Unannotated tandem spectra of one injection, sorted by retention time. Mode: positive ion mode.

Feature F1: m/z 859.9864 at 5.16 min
strong (>30%): 437.194 231.166 169.129 409.199 338.127 441.296 550.274
medium (5-30%): 211.139 183.145 438.196 607.297 735.889 197.125 324.220 812.426 730.938 630.827 742.432 551.277 736.395 232.168 86.095 461.258 410.203 792.940 615.860 679.351 442.300

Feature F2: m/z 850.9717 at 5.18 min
strong (>30%): 437.194 169.130 338.128 409.199 231.165 441.299 550.274 211.139
medium (5-30%): 183.145 438.197 197.125 324.222 607.295 551.277 86.095 339.131 410.201 630.828 442.298 679.855 70.065 615.857 735.894 736.393 170.132 731.436 679.351 730.939

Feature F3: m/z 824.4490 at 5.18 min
strong (>30%): 227.098 491.239 326.163
medium (5-30%): 265.149 199.104 492.241 471.213 735.355 228.101 245.122 217.129 457.274 806.390 327.167 743.438 505.800 692.376 473.230 298.168 736.357 200.137 542.250 166.082 457.776 228.129 570.282 692.879 497.308

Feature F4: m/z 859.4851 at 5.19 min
strong (>30%): 437.194 231.167 409.199 338.128 169.130 441.298 550.273 211.139
medium (5-30%): 438.195 183.145 86.095 197.125 792.435 812.430 630.821 442.301 731.441 812.925 324.218 410.206 741.929 136.072 607.289 792.938 679.843 679.360 617.330 522.288

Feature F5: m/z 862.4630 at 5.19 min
strong (>30%): 862.464 437.194
medium (5-30%): 231.165 169.129 211.139 338.127 409.199 550.274 441.294 438.195 812.437 339.130 736.391 197.124 324.221 183.145 630.825 461.257 551.278 70.065 323.166 442.305 86.093 227.096 741.926 439.201 742.434 410.200

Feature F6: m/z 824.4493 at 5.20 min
strong (>30%): 227.097 491.241 326.165 199.104
medium (5-30%): 265.149 245.123 492.243 735.356 228.100 200.137 217.129 120.078 743.432 471.213 298.169 457.272 692.374 736.356 166.081 806.388 327.165 473.230 70.064 228.130 201.118 505.799 457.771 421.756

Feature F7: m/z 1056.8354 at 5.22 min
strong (>30%): 169.130 197.124 136.072 730.938 310.206 213.157 441.298 231.165 731.439 421.163 921.489 292.123 258.100 921.819 615.857 120.079 183.145 731.939 922.152 781.428 985.036
medium (5-30%): 211.142 781.763 657.360 461.264 86.094 324.222 743.745

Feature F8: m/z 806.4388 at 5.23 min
strong (>30%): 231.167 369.175 482.254 341.180 441.299 452.246 86.095 311.170 136.072 211.140 351.161 387.182 169.129 197.125 264.119
medium (5-30%): 70.064 359.189 339.165 183.145 645.316 773.370 711.380 421.162 405.201 616.307 377.197 500.266 232.169

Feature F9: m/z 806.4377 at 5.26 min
strong (>30%): 231.165 482.256 369.172 341.179 211.138 452.244 86.094 169.130 351.162 311.166 339.164 387.184 645.312 500.263 376.204
medium (5-30%): 464.246 183.145 405.196 258.104 197.122 342.187 441.296 461.254 359.188 264.117 711.379 241.079 324.221

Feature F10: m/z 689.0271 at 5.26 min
strong (>30%): 187.104 136.070
medium (5-30%): 642.415 617.659 514.360 617.997 617.333 401.279 359.689 470.233 288.198 271.172 215.096 484.229 101.068 142.084 469.733 188.107 515.363 573.628 86.095 643.417 604.786 484.736 402.283 453.197 253.163 658.381

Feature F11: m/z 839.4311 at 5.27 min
strong (>30%): 508.265 409.199 583.311 381.205 607.332 509.267 310.133 489.226
medium (5-30%): 480.270 169.129 227.098 410.202 584.316 455.260 340.179 608.335 809.400 197.122 342.175 263.138 382.207 555.317 490.235 120.080 472.281 481.281 199.104 682.376

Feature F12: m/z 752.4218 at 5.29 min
strong (>30%): 261.154 231.166 233.160 374.237 86.095 120.078
medium (5-30%): 292.123 136.072 183.145 258.102 421.164 405.207 262.158 249.154 211.140 70.064 169.131 711.379 234.162 375.240 665.345 441.298 118.083 537.295 277.150 232.167 197.124 712.382

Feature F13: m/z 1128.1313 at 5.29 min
strong (>30%): 1128.130 261.154 374.236 794.392 441.297
medium (5-30%): 795.394 665.352 537.296 233.160 292.123 421.163 405.205 375.239 509.302 258.103 1094.649 534.244 1103.591 1013.052 766.398 262.157 1012.549 681.308 442.300 211.140 666.350 1069.596 990.507

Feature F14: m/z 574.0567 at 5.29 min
strong (>30%): 120.078 136.072 233.159 261.154
medium (5-30%): 374.233 169.130 249.158 262.157 102.053 86.095 121.081 137.076 181.093 241.078 70.064 197.125 292.125 277.154 84.043 234.163 537.278 566.801 101.070 522.782 515.774 255.155 500.276 199.177

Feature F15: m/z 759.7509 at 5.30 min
strong (>30%): 261.154 233.160 120.078 86.095 231.164 374.237
medium (5-30%): 249.155 136.072 183.148 234.163 211.139 262.157 292.124 405.206 375.237 169.130 232.167 441.301 742.431 258.105 741.933 406.205 711.374 537.305 277.148

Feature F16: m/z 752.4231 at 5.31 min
strong (>30%): 261.154 233.160 231.165 374.235 86.095 120.078
medium (5-30%): 136.072 292.123 183.145 405.207 421.163 262.157 249.155 258.103 711.384 169.130 234.163 211.141 375.238 441.298 277.148 665.356 537.299 232.169 197.123 227.170 534.246 181.092

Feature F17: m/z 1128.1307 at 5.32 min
strong (>30%): 1128.130 261.154 374.236 794.391 441.297
medium (5-30%): 233.160 421.163 795.392 665.350 405.204 537.294 292.123 375.240 262.157 1103.593 1094.646 509.300 211.139 666.348 534.245 681.309 766.399 258.103 136.073 1012.552 1013.053 1069.595 442.301

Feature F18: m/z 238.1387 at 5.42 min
strong (>30%): 178.119 136.109
medium (5-30%): 148.072 179.121 238.140 109.061 119.082
weak (<5%): 121.085 162.090 137.093 150.125 108.079 91.053 149.078

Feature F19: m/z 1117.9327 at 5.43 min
strong (>30%): 489.226 583.312 340.179 227.097
medium (5-30%): 584.315 490.228 1071.536 296.190 211.138 541.290 1072.534 263.140 943.499 183.145 440.241 455.254 197.125 341.212 780.414 929.155 616.820 533.296 859.437 342.172 169.130 395.258 935.545 859.773

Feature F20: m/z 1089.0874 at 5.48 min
strong (>30%): 726.885 727.387 727.886 244.161 340.154 541.288
medium (5-30%): 566.317 296.188 453.239 197.123 935.531 926.979 583.309 988.524 523.278 728.386 870.453 213.156 926.490 395.257 312.181 226.114 169.127 376.215 989.528 738.880 185.162 936.534

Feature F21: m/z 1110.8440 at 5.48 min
strong (>30%): 726.885 727.385 727.889 300.186 244.160
medium (5-30%): 201.119 728.390 340.158 296.191 226.117 453.235 541.283 583.310 566.318 1075.567 183.146 463.244 935.547 969.999 70.065 970.508 836.467 197.124 395.255 136.072 808.406 523.275 613.321

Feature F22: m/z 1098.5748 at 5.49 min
strong (>30%): 726.882 727.385 213.155 244.160 727.886
medium (5-30%): 197.125 728.387 185.158 169.129 340.160 376.209 136.072 583.313 870.459 980.172 230.108 541.285 70.064 296.187 214.155 395.261 86.094 217.129 323.167 226.112 346.165 455.254 585.325

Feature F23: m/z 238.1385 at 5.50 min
strong (>30%): 178.119 136.109
medium (5-30%): 148.072 238.139 179.121 109.061 150.124 137.094
weak (<5%): 119.084

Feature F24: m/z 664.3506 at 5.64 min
strong (>30%): 622.015
medium (5-30%): 120.077 227.099 623.013 326.169 217.131 166.085 471.216 245.123
weak (<5%): 199.141 199.105 539.985

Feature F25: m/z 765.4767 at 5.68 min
strong (>30%): 261.155 374.236 233.161
medium (5-30%): 375.241 120.078 521.304 245.181 493.306 765.471 329.215 392.245 634.379 408.215 262.157 227.170 522.307 494.312
weak (<5%): 86.096 476.278 606.387 295.142

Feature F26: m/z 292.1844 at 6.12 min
strong (>30%): 120.078
medium (5-30%): 166.083 121.080
weak (<5%): 103.054

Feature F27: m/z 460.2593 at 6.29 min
strong (>30%): 119.083 135.077
medium (5-30%): 107.082 120.086 129.052 136.080 415.205
weak (<5%): 133.063

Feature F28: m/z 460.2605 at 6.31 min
strong (>30%): 119.083 135.078
medium (5-30%): 120.086 107.083 129.053 415.203
weak (<5%): 136.081 91.053 281.134 111.043 215.060

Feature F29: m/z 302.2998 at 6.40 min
strong (>30%): 302.298
medium (5-30%): 284.290 106.083 285.303
weak (<5%): 258.274

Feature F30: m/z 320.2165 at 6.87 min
strong (>30%): 120.079
medium (5-30%): 166.084 121.083
weak (<5%): 149.059 103.050 131.044 149.015

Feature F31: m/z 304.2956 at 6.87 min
strong (>30%): 212.234 304.296 91.053
medium (5-30%): 213.237 92.056

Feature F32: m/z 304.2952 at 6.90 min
strong (>30%): 212.234 91.053 304.295
medium (5-30%): 213.237 92.055

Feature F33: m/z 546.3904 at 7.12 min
strong (>30%): 133.083 177.109 89.058
medium (5-30%): 147.074

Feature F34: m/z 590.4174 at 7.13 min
strong (>30%): 133.083 177.110
medium (5-30%): 89.056 209.111 149.094 273.222

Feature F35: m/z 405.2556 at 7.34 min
strong (>30%): 405.255
medium (5-30%): 283.260
weak (<5%): 284.265 293.132

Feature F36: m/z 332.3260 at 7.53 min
strong (>30%): 240.265 332.327 91.053
medium (5-30%): 241.266
weak (<5%): 131.000 149.066

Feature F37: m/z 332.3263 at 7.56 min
strong (>30%): 240.265 332.326 91.053
medium (5-30%): 241.268
weak (<5%): 92.056 149.060

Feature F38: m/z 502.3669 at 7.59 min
strong (>30%): 247.201 121.062 291.227 359.201 165.088 133.084 209.114
medium (5-30%): 89.058 485.336 248.205 177.110 147.080 360.201 292.233 171.062 163.106 166.090 122.065 271.154 381.193 245.185 336.253 135.078 210.118 289.239

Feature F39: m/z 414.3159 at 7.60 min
strong (>30%): 121.062 271.151 165.089
medium (5-30%): 247.200 209.115 89.058 133.082 93.069 147.081 291.225 122.064 272.159 248.210 293.136 142.059

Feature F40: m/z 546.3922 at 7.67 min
strong (>30%): 247.202 291.228 133.084 165.088 121.063 89.059 403.226
medium (5-30%): 177.110 529.366 248.206 147.078 292.230 209.114 530.367 335.254 163.109 404.230 149.095 135.078 273.217 191.104 546.393 134.087
weak (<5%): 85.100 122.065 359.200 166.090 221.134

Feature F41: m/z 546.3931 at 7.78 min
strong (>30%): 291.224 133.084 247.205 89.060 403.228 529.365 165.086 163.113 149.091 375.249 147.080
medium (5-30%): 292.233

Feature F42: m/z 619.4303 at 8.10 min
strong (>30%): 619.432 539.999 477.982
medium (5-30%): 558.007 393.965 475.986 455.982 413.973 331.949 415.967 541.006
weak (<5%): 353.951 457.978 289.936 395.961 351.959 311.944 125.989 291.937 371.967 269.935 373.958 559.009

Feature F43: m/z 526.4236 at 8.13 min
strong (>30%): 133.085 327.198 89.059 177.110
medium (5-30%): 134.088 328.197 239.146 178.114 221.136 177.085 283.168

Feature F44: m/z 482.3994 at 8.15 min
strong (>30%): 133.084 89.058 283.171 177.109
medium (5-30%): 239.150 284.163 195.121 134.088 305.157

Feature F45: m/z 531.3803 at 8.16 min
strong (>30%): 531.379

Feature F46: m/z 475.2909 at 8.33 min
strong (>30%): 307.105 363.169 251.044
medium (5-30%): 308.108 364.171 252.046 419.230
weak (<5%): 363.100

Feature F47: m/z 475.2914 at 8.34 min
strong (>30%): 251.043 307.106 363.167
medium (5-30%): 308.111 364.172 252.047
weak (<5%): 365.177 419.242

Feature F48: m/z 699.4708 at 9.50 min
strong (>30%): 699.471
medium (5-30%): 603.528

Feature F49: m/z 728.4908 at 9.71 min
strong (>30%): 728.493
weak (<5%): 175.132 184.074

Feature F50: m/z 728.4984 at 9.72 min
strong (>30%): 728.492
weak (<5%): 184.076 679.456

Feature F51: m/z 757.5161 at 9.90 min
strong (>30%): 757.515
medium (5-30%): 184.074 447.295
weak (<5%): 755.457 679.470

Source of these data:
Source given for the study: food metagenome
Instrument: maXis
Sample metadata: material: food and beverage; method: C18 RP-UHPLC, Bruker maXis Impact Q-TOF, positive mode LC-MS/MS; extract: ethanol
Study: Global Foodomics dataset 3500
Accession: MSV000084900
